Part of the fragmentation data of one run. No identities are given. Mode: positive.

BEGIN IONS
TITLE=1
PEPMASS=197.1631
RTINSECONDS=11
59.0514 24
113.0376 49
137.9100 76
152.9291 100
155.0822 100
END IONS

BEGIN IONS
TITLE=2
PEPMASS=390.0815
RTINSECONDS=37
88.1121 4
269.0446 9
287.0512 9
331.0262 14
331.0339 36
331.0416 100
331.0468 77
331.0544 32
390.0764 23
END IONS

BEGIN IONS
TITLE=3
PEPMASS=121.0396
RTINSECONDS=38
59.0481 5
59.0567 10
61.0340 5
61.0417 5
61.0627 5
61.0748 5
79.0591 5
79.0754 5
89.0603 10
93.0453 10
93.0481 15
93.0508 10
121.0367 65
121.0398 100
END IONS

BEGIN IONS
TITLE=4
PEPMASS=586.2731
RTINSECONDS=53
177.1275 4
299.1257 15
299.1330 18
299.1404 37
299.1501 11
300.1309 11
300.1407 22
300.1480 15
586.2677 74
586.2746 100
END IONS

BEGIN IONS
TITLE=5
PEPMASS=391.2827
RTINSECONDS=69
71.0936 6
113.1325 9
149.0181 28
149.0215 53
149.0267 34
167.0275 22
167.0385 19
261.1477 9
279.1544 28
279.1615 12
391.2804 100
391.2859 69
END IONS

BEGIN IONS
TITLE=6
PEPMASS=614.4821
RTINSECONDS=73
133.0881 5
221.0947 5
227.1909 5
257.2491 5
271.2583 10
458.3136 5
470.3240 5
490.8617 5
490.9431 5
492.8420 5
495.8641 5
508.8412 5
614.4750 100
614.4890 45
END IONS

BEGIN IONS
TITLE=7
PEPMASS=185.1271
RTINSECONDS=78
84.0813 100
126.0860 100
144.0600 100
153.0814 100
170.0891 100
END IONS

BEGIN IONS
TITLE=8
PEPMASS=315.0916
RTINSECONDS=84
207.0310 25
223.0608 100
223.0671 75
223.0713 50
266.2592 31
281.0457 25
281.0504 31
297.0811 31
298.2707 31
298.2804 63
298.2878 63
END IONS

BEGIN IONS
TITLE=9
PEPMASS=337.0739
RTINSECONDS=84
59.0599 27
59.0643 36
276.8712 9
337.0738 100
END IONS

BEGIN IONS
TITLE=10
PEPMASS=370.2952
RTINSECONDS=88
57.0812 3
59.0612 3
183.0983 3
188.9641 3
227.1267 3
240.2422 3
240.9939 3
244.8697 3
244.9316 3
253.2309 3
267.1570 3
267.9867 3
370.2897 100
370.2952 76
END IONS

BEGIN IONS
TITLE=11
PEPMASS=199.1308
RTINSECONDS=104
69.0674 5
98.9712 20
111.1185 10
157.0980 20
157.9687 10
158.0043 20
158.0096 100
158.0131 60
END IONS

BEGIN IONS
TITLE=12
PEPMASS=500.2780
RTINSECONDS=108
109.0712 9
357.1456 9
359.2367 18
359.2421 28
359.2501 46
359.2581 63
359.2635 37
359.2715 18
378.7737 9
414.9123 9
437.9656 9
440.0112 9
500.2767 100
END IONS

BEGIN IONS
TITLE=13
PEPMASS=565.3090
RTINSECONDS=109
177.9986 4
373.2119 4
506.2161 4
524.2973 4
542.3042 8
565.3051 100
565.3151 58
END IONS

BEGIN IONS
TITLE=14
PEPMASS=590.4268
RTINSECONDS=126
165.0901 7
494.3252 13
531.2571 33
573.4137 20
588.4825 14
590.4207 100
END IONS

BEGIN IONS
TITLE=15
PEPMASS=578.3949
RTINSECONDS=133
184.0762 7
520.2485 8
520.3097 22
520.3258 100
520.3323 74
520.3387 86
520.3613 26
520.3709 15
578.3873 63
578.3975 40
END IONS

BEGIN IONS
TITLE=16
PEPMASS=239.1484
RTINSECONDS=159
89.0549 9
133.0831 9
152.0567 9
177.1104 14
197.0904 14
197.1360 9
210.1512 4
211.1376 4
212.9357 4
221.0839 4
221.1175 4
239.1506 100
END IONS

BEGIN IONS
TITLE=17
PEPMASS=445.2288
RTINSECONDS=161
59.0612 17
59.0721 5
118.1229 5
177.0841 5
202.9692 5
204.1343 5
220.9663 5
221.1490 5
341.0205 11
385.2193 11
429.0848 17
445.2224 45
445.2283 61
445.2343 100
END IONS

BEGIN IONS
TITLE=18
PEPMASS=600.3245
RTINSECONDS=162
105.1076 5
518.3043 17
518.3107 28
518.3171 22
518.3268 28
540.3030 11
600.3253 100
600.3322 78
END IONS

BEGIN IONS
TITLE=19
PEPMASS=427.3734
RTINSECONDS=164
59.0675 100
85.0281 100
116.0770 100
144.1104 100
149.0193 100
309.2675 100
327.1579 100
352.2785 100
366.9011 100
367.1013 100
368.2799 100
383.1694 100
386.1788 100
407.8254 100
END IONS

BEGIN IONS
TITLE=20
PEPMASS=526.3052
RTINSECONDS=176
496.3274 39
496.3337 43
496.3400 50
509.4061 14
526.3048 100
END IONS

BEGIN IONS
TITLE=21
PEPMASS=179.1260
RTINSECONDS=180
58.0652 5
59.0545 5
59.0752 5
72.0424 5
72.0472 5
79.0540 5
95.0512 5
106.0629 5
120.9808 5
123.0863 5
133.0619 10
136.0200 5
137.0700 5
179.1243 100
END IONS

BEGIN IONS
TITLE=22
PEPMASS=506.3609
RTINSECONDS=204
88.1148 2
240.0929 2
260.1253 2
279.2247 2
339.2014 2
365.2387 2
365.3090 2
383.9721 2
402.2524 2
402.9583 2
429.0932 2
490.0589 5
506.3596 100
506.3659 51
END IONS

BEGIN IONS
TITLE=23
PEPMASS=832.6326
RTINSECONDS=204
614.3536 3
614.4971 3
709.0615 3
727.5327 3
729.5806 3
739.7020 3
772.1443 3
788.3210 3
791.3348 3
801.7584 3
810.8415 3
815.5999 3
832.6309 90
832.6432 100
END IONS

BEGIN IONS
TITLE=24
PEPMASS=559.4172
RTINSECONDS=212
59.0589 24
59.0632 100
376.0843 24
END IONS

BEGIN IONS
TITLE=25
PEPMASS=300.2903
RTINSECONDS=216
133.0863 17
177.1102 11
283.1624 28
283.1672 33
283.1719 100
283.2100 11
300.2871 39
300.2945 39
END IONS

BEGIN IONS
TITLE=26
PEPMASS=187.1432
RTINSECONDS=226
55.0583 32
88.0219 100
88.0245 100
127.9518 100
127.9597 64
145.0924 100
169.9688 100
END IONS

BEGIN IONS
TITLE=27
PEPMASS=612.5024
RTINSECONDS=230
279.2319 5
525.3599 8
577.4710 5
595.4820 8
595.4923 11
595.5130 14
612.4995 100
612.5065 85
END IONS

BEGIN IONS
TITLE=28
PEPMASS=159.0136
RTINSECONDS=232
54.9871 8
54.9923 8
97.9966 8
98.9739 55
98.9767 100
98.9824 37
99.9815 4
159.0126 8
END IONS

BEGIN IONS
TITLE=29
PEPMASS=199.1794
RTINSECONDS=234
55.0540 5
98.9725 22
98.9809 11
111.1139 11
139.0187 11
157.9757 11
158.0094 100
158.0148 45
158.0201 22
199.1804 11
END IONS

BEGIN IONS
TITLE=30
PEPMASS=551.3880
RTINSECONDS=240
104.1077 5
184.0689 5
221.0756 5
331.1806 5
418.9057 5
436.1734 5
489.7908 5
491.1519 5
493.2678 5
533.2983 5
533.3766 5
551.3849 100
551.3915 95
END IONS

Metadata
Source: Homo sapiens
Preparation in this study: Plasma lipid extraction; UPLC (ACQUITY H-Class) coupled to TripleTOF 5600 mass spectrometer.
Clinical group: cervical cancer
Material: plasma
Dataset: Comparable plasma lipid changes in patients with high-grade cervical intraepithelial neoplasia and patients with cervical cancer
